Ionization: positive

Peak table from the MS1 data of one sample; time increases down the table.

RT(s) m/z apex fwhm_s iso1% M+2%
1050 635.618 3.7e1 7 - -
1050 814.480 3.4e1 3 - -
1050 521.485 3.1e1 5 - -
1050 865.497 3.0e1 2 - -
1050 701.415 1.9e1 5 - -
1050 124.086 1.3e1 13 - -
1050 552.542 6.6e1 11 - -
1050 582.588 5.1e1 18 - -
1050 604.568 4.9e1 6 - -
1050 554.562 4.7e1 9 - -
1050 593.576 4.0e1 7 - -
1050 605.577 3.5e1 18 - -
1050 561.500 2.9e1 7 - -
1050 591.562 2.5e1 6 - -
1050 651.654 2.4e1 7 - -
1050 543.444 1.5e1 7 - -
1051 637.634 3.1e1 5 - -
1051 547.489 2.7e1 11 - -
1051 689.526 2.5e1 5 - -
1051 339.346 2.4e1 11 - -
1051 564.549 5.3e1 4 - -
1051 357.263 4.5e1 10 - -
1051 747.528 3.2e1 5 - -
1051 523.485 2.4e1 7 - -
1052 596.608 4.9e1 6 - -
1052 562.522 3.8e1 5 - -
1052 684.599 3.0e1 3 - -
1052 429.305 2.7e1 7 - -
1052 670.620 2.0e1 4 - -
1052 524.514 4.8e1 8 - -
1052 548.511 4.6e1 11 - -
1052 616.589 3.5e1 4 - -
1052 642.588 3.1e1 5 - -
1052 675.669 1.9e1 4 - -
1052 304.974 1.4e1 3 - -
1053 622.627 6.3e1 8 - -
1053 592.578 6.3e1 12 - -
1053 650.658 4.1e1 8 - -
1053 570.593 2.8e1 7 - -
1053 589.540 2.3e1 11 - -
1053 617.575 2.3e1 10 - -
1053 718.717 1.9e1 3 - -
1053 492.449 1.8e1 6 - -
1053 634.619 6.6e1 20 - -
1053 182.193 4.8e1 14 - -
1053 550.539 4.5e1 4 - -
1053 640.582 3.8e1 4 - -
1053 536.519 3.7e1 6 - -
1053 534.494 3.2e1 7 - -
1053 656.607 3.0e1 10 - -
1053 671.621 1.3e1 4 - -
1054 594.595 5.8e1 3 - -
1054 182.188 5.5e1 6 - -
1054 624.628 5.1e1 9 - -
1054 690.679 2.7e1 4 - -
1054 688.661 2.7e1 5 - -
1054 628.562 2.5e1 5 - -
1054 533.365 1.3e1 4 - -
1054 636.638 5.7e1 10 - -
1054 602.552 4.6e1 5 - -
1054 522.498 3.0e1 10 - -
1054 574.516 3.0e1 5 - -
1054 371.269 2.9e1 7 - -
1054 273.170 2.8e1 4 - -
1054 532.483 2.7e1 9 - -
1054 539.542 2.6e1 6 - -
1054 541.558 1.7e1 4 - -
1055 607.586 4.5e1 8 - -
1055 616.571 4.0e1 6 - -
1055 691.502 3.9e1 5 - -
1055 102.128 3.3e1 6 - -
1055 631.583 2.6e1 3 - -
1055 611.636 1.7e1 5 - -
1055 590.557 5.2e1 4 - -
1055 357.257 5.0e1 8 - -
1055 680.716 1.7e1 6 - -
1056 413.262 3.2e1 5 - -
1056 513.413 2.7e1 6 - -
1056 635.616 2.9e1 3 - -
1056 487.356 2.8e1 5 - -
1056 190.988 1.5e1 6 - -
1056 326.876 1.3e1 3 - -
1057 664.668 4.0e1 4 - -
1057 357.264 3.7e1 5 - -
1057 217.110 3.5e1 7 - -
1057 102.093 1.6e1 7 - -
1057 265.963 5.0e1 6 - -
1057 652.678 3.1e1 4 - -
1057 623.629 3.1e1 5 - -
1057 575.524 3.0e1 6 - -
1057 469.924 2.7e1 8 - -
1057 665.660 2.3e1 9 - -
1057 544.481 2.0e1 6 - -
1057 135.004 1.7e1 9 - -
1057 190.988 1.5e1 6 - -
1057 478.449 1.2e1 6 - -
1058 265.967 5.7e1 6 - -
1058 158.966 4.6e1 11 - -
1058 602.559 3.8e1 4 - -
1058 583.591 3.2e1 4 - -
1058 700.646 3.2e1 4 - -
1058 587.520 2.4e1 12 - -
1058 304.977 2.1e1 7 - -
1058 533.357 2.0e1 6 - -
1058 605.884 1.6e1 3 - -
1058 543.438 1.8e1 6 - -
1058 494.469 1.8e1 5 - -
1058 657.589 1.8e1 3 - -
1058 281.940 1.6e1 5 - -
1058 401.933 1.3e1 5 - -
1059 576.546 5.5e1 13 - -
1059 550.527 5.1e1 5 - -
1059 560.515 3.8e1 6 - -
1059 607.590 3.5e1 3 - -
1059 619.586 3.4e1 6 - -
1059 401.289 3.2e1 4 - -
1059 781.165 2.5e1 4 - -
1059 521.467 2.5e1 8 - -
1059 747.555 2.4e1 5 - -
1059 556.575 2.4e1 3 - -
1059 761.561 2.1e1 5 - -
1059 242.930 1.4e1 5 - -
1060 622.620 6.9e1 12 - -
1060 592.570 6.5e1 4 - -
1060 468.101 5.7e1 3 - -
1060 552.538 4.9e1 6 48 -
1060 674.652 4.1e1 7 - -
1060 656.590 2.7e1 6 - -
1060 557.454 2.2e1 4 - -
1060 634.627 6.1e1 6 - -
1060 608.611 6.0e1 5 58 -
1060 574.519 3.4e1 4 - -
1060 589.533 2.7e1 3 - -
1060 525.512 2.5e1 12 - -
1060 443.332 2.4e1 3 - -
1060 518.473 2.3e1 10 - -
1060 631.588 2.1e1 6 - -
1060 496.478 1.8e1 3 - -
1060 570.452 1.8e1 3 - -
1060 511.508 1.5e1 3 - -
1061 552.550 6.1e1 8 - -
1061 580.562 6.0e1 6 - -
1061 685.432 4.1e1 4 48 -
1061 694.490 3.3e1 9 - -
1061 508.473 3.2e1 13 - -
1061 597.615 2.6e1 3 - -
1061 484.478 2.2e1 6 - -
1061 506.464 2.0e1 7 - -
1061 554.561 4.7e1 3 - -
1061 593.582 3.5e1 4 - -
1061 690.681 3.5e1 4 - -
1061 676.674 3.5e1 4 - -
1061 522.499 3.1e1 4 - -
1061 585.485 2.7e1 4 - -
1061 413.265 2.4e1 3 - -
1061 619.602 2.3e1 9 - -
1061 504.450 2.1e1 4 - -
1061 270.974 1.5e1 4 - -
1062 538.522 4.9e1 8 - -
1062 588.545 4.5e1 3 - -
1062 633.611 2.8e1 5 - -
1062 406.331 2.5e1 7 - -
1062 645.611 2.0e1 3 - -
1062 719.730 1.2e1 6 - -
1062 524.510 4.7e1 9 - -
1062 357.257 3.8e1 6 - -
1062 429.317 3.8e1 7 - -
1062 663.459 3.5e1 4 - -
1062 561.512 3.4e1 4 - -
1062 635.619 3.4e1 4 - -
1062 551.520 3.1e1 4 - -
1062 621.603 3.1e1 6 - -
1062 510.486 3.0e1 3 - -
1062 549.511 2.8e1 4 - -
1062 331.208 1.4e1 5 - -
1063 594.589 6.9e1 9 - -
1063 578.564 6.7e1 6 - -
1063 662.650 5.6e1 15 - -
1063 564.541 5.6e1 6 - -
1063 554.550 4.8e1 9 - -
1063 602.554 4.6e1 6 - -
1063 672.635 3.4e1 13 - -
1063 617.579 2.7e1 5 - -
1063 603.548 2.3e1 6 - -
1063 273.167 2.1e1 5 - -
1063 643.596 1.8e1 5 - -
1063 644.602 4.1e1 6 - -
1063 265.962 3.7e1 4 - -
1063 700.650 3.5e1 6 - -
1063 692.695 2.7e1 4 - -
1063 541.546 2.6e1 4 - -
1063 695.497 2.5e1 5 - -
1063 653.664 2.0e1 8 - -
1063 751.512 2.0e1 3 - -
1063 339.347 1.8e1 6 - -
1064 646.614 5.6e1 11 - -
1064 650.642 4.9e1 6 - -
1064 624.634 4.7e1 8 - -
1064 572.509 2.8e1 10 - -
1064 445.314 2.4e1 5 - -
1064 665.673 2.3e1 5 - -
1064 366.330 2.1e1 6 - -
1064 536.506 5.4e1 4 - -
1064 574.532 5.0e1 5 - -
1064 565.540 3.4e1 7 - -
1064 520.467 2.9e1 4 - -
1064 570.586 2.4e1 4 - -
1064 410.340 2.2e1 4 - -
1064 603.561 2.2e1 5 - -
1064 584.485 2.2e1 4 - -
1064 438.382 1.6e1 5 - -
1064 136.020 1.5e1 10 - -
1064 724.673 1.1e1 5 - -
1065 620.602 6.5e1 8 - -
1065 592.571 6.3e1 4 - -
1065 634.620 5.9e1 9 - -
1065 540.546 4.8e1 5 - -
1065 588.536 4.2e1 5 - -
1065 560.518 3.8e1 2 - -
1065 605.571 3.3e1 4 - -
1065 654.592 2.4e1 4 - -
1065 335.282 1.7e1 6 - -
1065 610.623 6.2e1 5 - -
1065 648.633 5.5e1 14 - -
1065 596.605 5.4e1 10 - -
1065 526.526 3.8e1 4 - -
1065 510.494 3.4e1 5 - -
1065 595.588 3.4e1 3 - -
1065 666.689 3.2e1 10 - -
1065 498.499 2.7e1 5 - -
1065 542.555 1.7e1 4 - -
1066 636.636 6.8e1 7 40 -
1066 638.648 4.6e1 16 - -
1066 522.489 3.4e1 3 - -
1066 625.633 2.3e1 6 - -
1066 566.563 6.4e1 5 - -
1066 676.657 4.0e1 5 - -
1066 573.501 2.8e1 7 - -
1066 486.261 2.0e1 3 - -
1066 407.333 1.7e1 4 - -
1067 616.573 4.0e1 3 - -
1067 527.409 1.8e1 5 - -
1067 708.721 1.4e1 4 - -
1068 658.624 4.0e1 6 - -
1068 642.593 3.3e1 5 - -
1069 103.507 4.2e1 2 - -
1069 449.264 3.1e1 5 - -
1069 365.797 2.7e1 2 - -
1070 201.977 6.4e1 3 - -
1070 158.004 5.6e1 4 - -
1070 167.982 1.8e1 3 - -
1071 169.980 5.9e1 3 - -
1071 259.882 4.8e1 4 - -
1071 391.788 3.6e1 3 - -
1071 165.985 6.5e1 5 - -
1071 358.810 5.6e1 7 - -
1071 224.992 3.1e1 5 - -
1071 280.917 1.8e1 4 - -
1072 144.986 3.3e1 3 - -
1072 130.007 2.1e1 3 - -
1072 155.977 2.9e1 4 - -
1073 313.817 6.1e1 5 - -
1073 341.814 5.4e1 4 - -
1073 156.968 5.3e1 5 - -
1073 425.759 3.7e1 4 - -
1073 413.738 2.6e1 3 - -
1073 325.817 1.6e1 4 - -
1073 133.928 4.6e1 5 - -
1073 370.827 3.7e1 3 - -
1073 102.013 1.5e1 7 - -
1074 174.955 4.8e1 4 - -
1075 293.858 3.0e1 4 - -
1076 180.989 1.7e1 8 - -
1076 110.520 3.2e1 17 - -
1076 271.891 2.4e1 5 - -
1077 304.892 4.2e1 8 - -
1077 262.863 3.2e1 4 - -
1077 131.974 2.2e1 4 - -
1077 247.951 1.7e1 4 - -
1077 148.468 1.5e1 6 - -
1078 453.778 6.8e1 4 - -
1078 130.010 2.4e1 9 - -
1078 125.473 1.8e1 5 - -
1078 127.455 1.6e1 9 - -
1078 410.787 1.4e1 5 - -
1078 109.022 2.0e1 8 - -
1079 148.972 2.1e1 6 - -
1079 152.993 1.5e1 6 - -
1079 260.875 3.1e1 5 - -
1080 112.958 6.4e1 12 - -
1080 183.983 2.8e1 5 - -
1080 187.960 1.9e1 4 - -
1080 125.469 1.4e1 9 - -
1080 512.822 3.5e1 5 - -
1081 201.000 1.9e1 5 - -
1081 160.976 1.2e1 5 - -
1081 133.926 1.2e1 4 - -
1081 112.019 2.9e1 3 - -
1081 238.374 1.8e1 6 - -
1082 185.918 1.9e1 10 - -
1082 140.996 1.7e1 4 - -
1082 481.720 1.4e1 5 - -
1083 256.896 3.3e1 7 - -
1084 149.952 2.6e1 6 - -
1085 129.955 1.9e1 5 - -
1085 102.013 1.2e1 7 - -
1085 225.891 1.2e1 5 - -
1086 138.987 1.8e1 7 - -
1086 100.508 2.1e1 25 - -
1086 180.993 1.5e1 4 - -
1086 172.974 1.2e1 4 - -
1087 361.798 1.6e1 14 - -
1087 145.936 3.7e1 6 - -
1087 480.723 2.9e1 4 - -
1087 262.862 2.0e1 6 - -
1088 111.022 4.5e1 5 - -
1088 285.891 2.2e1 6 - -
1088 131.973 1.9e1 7 - -
1088 156.972 2.2e1 4 - -
1089 156.965 2.0e1 5 - -
1089 263.864 3.9e1 4 - -
1089 304.895 3.3e1 4 - -
1089 110.519 1.6e1 5 - -
1090 363.788 6.2e1 6 18 -
1090 509.718 2.5e1 4 - -
1090 260.881 2.2e1 8 - -
1090 108.964 1.2e1 4 - -
1090 193.929 1.5e1 3 - -
1090 141.002 1.4e1 5 - -
1091 159.967 5.8e1 3 - -
1092 115.971 4.6e1 5 - -
1092 171.990 2.0e1 3 - -
1093 244.878 2.8e1 3 - -
1093 276.896 3.0e1 6 - -
1094 157.998 1.7e1 4 - -
1095 263.869 4.4e1 7 - -
1096 145.934 3.2e1 4 - -
1096 406.778 1.5e1 3 - -
1096 142.961 5.8e1 5 - -
1096 112.017 1.1e1 5 - -
1097 159.970 5.7e1 15 17 -
1097 112.960 2.6e1 10 - -
1098 244.871 1.9e1 8 - -
1099 259.888 2.6e1 5 - -
1099 143.962 5.6e1 33 - -
1099 131.976 1.6e1 3 - -
1099 304.890 1.5e1 4 - -
1099 248.864 1.2e1 9 - -
1100 241.887 3.0e1 5 - -
1100 115.970 2.6e1 7 - -
1100 135.945 1.3e1 7 - -
1101 453.779 1.9e1 4 - -
1103 139.963 5.4e1 6 - -
1104 101.966 1.2e1 4 - -
1105 118.946 3.1e1 4 - -
1106 193.928 1.5e1 8 - -
1106 276.888 1.7e1 4 - -
1107 107.952 1.3e1 7 - -
1107 135.949 1.8e1 3 - -
1108 182.983 3.2e1 4 - -
1110 186.961 3.7e1 3 - -
1110 145.934 4.5e1 10 - -
1110 163.944 1.2e1 3 - -
1111 111.975 3.0e1 3 - -
1113 114.968 2.5e1 14 - -
1113 182.980 3.0e1 4 - -
1115 107.948 1.7e1 8 - -
1115 115.968 1.7e1 4 - -
1116 408.787 2.7e1 9 - -
1116 100.937 2.0e1 4 - -
1117 118.943 5.8e1 10 - -
1118 139.965 3.5e1 6 - -
1118 186.959 3.2e1 6 - -
1118 111.974 1.8e1 6 - -
1118 235.874 1.5e1 4 - -
1119 115.974 1.1e1 4 - -
1120 142.966 3.0e1 10 - -
1121 146.940 2.4e1 11 - -
1122 241.890 1.9e1 6 - -
1122 107.953 1.7e1 5 - -
1122 117.935 3.9e1 7 - -
1122 154.969 1.6e1 3 - -
1123 139.966 3.2e1 10 - -
1123 182.968 2.4e1 4 - -
1123 186.955 3.4e1 3 - -
1123 163.936 1.5e1 5 - -
1124 408.791 1.3e1 4 - -
1124 235.880 1.6e1 4 - -
1125 135.947 3.4e1 17 - -
1125 258.885 3.4e1 4 - -
1125 241.884 2.3e1 8 - -
1128 159.970 2.2e1 7 - -
1128 142.961 3.0e1 5 - -
1128 112.959 1.3e1 8 - -
1129 140.993 1.3e1 3 - -
1129 453.781 1.2e1 5 - -
1131 107.955 2.2e1 3 - -
1131 163.939 2.0e1 6 - -
1131 130.966 5.1e1 3 - -
1131 146.938 2.8e1 23 - -
